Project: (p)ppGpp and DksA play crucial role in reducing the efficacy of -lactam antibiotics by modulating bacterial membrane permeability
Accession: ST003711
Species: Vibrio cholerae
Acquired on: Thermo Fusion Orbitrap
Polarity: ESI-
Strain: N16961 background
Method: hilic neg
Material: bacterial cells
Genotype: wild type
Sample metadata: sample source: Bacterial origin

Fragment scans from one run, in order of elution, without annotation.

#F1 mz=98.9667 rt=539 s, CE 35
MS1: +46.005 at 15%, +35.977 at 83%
strong (>30%): 59.013 60.993
medium (5-30%): 69.086 93.098

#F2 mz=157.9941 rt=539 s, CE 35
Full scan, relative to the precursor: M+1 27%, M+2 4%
strong (>30%): 59.013
medium (5-30%): 60.017

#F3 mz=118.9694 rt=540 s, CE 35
strong (>30%): 59.014

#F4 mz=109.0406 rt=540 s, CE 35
strong (>30%): 80.732 84.061 102.957

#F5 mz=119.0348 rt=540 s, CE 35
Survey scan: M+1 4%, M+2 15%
strong (>30%): 59.014

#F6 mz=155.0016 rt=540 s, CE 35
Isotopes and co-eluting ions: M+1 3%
strong (>30%): 59.014

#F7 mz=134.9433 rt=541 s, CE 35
strong (>30%): 59.013 59.936 61.063 75.962 91.080 91.885 99.925 107.035 110.876

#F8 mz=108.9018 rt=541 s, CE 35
strong (>30%): 52.121 57.696 60.524 69.115 69.155 101.868

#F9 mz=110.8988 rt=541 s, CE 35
strong (>30%): 57.822 75.592 87.531 88.011 90.063 96.666 96.687 98.619

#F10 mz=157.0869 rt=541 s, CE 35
strong (>30%): 59.014

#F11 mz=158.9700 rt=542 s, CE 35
strong (>30%): 59.013
weak (<5%): 60.017 61.018

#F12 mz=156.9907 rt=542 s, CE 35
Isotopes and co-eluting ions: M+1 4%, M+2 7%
strong (>30%): 59.014

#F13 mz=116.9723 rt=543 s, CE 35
strong (>30%): 59.013 73.029 99.925

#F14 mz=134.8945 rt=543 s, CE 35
strong (>30%): 59.013 99.925 134.894
medium (5-30%): 107.050 120.893

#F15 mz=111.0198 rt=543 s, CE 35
strong (>30%): 51.412 58.120 58.428 69.290 91.796 111.019

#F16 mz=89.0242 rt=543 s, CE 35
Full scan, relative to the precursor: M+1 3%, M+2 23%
strong (>30%): 57.990 59.062 70.517 89.024

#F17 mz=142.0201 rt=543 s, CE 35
strong (>30%): 59.014
medium (5-30%): 60.017
weak (<5%): 82.075 89.027 116.868

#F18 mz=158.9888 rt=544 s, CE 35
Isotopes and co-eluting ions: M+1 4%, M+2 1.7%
strong (>30%): 59.014
medium (5-30%): 61.018
weak (<5%): 60.017

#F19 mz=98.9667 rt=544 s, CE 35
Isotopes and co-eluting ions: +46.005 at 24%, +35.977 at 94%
strong (>30%): 59.013 60.993
medium (5-30%): 60.357 63.575 75.963 79.452 79.745

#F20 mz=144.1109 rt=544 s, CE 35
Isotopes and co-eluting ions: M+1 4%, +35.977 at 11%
strong (>30%): 61.988 62.931 67.005 95.101

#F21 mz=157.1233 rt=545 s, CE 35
strong (>30%): 59.014

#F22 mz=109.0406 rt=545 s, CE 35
strong (>30%): 54.231 56.458 60.559 67.030 74.270 98.033 100.396 109.040

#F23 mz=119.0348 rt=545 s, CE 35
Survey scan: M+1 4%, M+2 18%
strong (>30%): 59.014

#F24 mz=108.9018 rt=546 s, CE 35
strong (>30%): 63.400 67.030 67.298

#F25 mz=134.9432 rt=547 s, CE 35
strong (>30%): 59.013 65.014 99.926 107.049

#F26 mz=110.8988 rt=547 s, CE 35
strong (>30%): 75.962 77.074 101.117 108.913

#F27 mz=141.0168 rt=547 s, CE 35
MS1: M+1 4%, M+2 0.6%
strong (>30%): 59.013

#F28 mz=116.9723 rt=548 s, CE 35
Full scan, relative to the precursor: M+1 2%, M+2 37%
strong (>30%): 59.013 73.029 99.925
medium (5-30%): 51.821 76.614 77.783 94.472 94.495

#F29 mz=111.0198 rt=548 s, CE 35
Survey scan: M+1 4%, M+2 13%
strong (>30%): 50.622 51.693 70.394 74.466 74.872 76.649 86.126 89.357 97.286 103.490 105.185 107.101 111.020

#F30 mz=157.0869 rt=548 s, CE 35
strong (>30%): 59.014
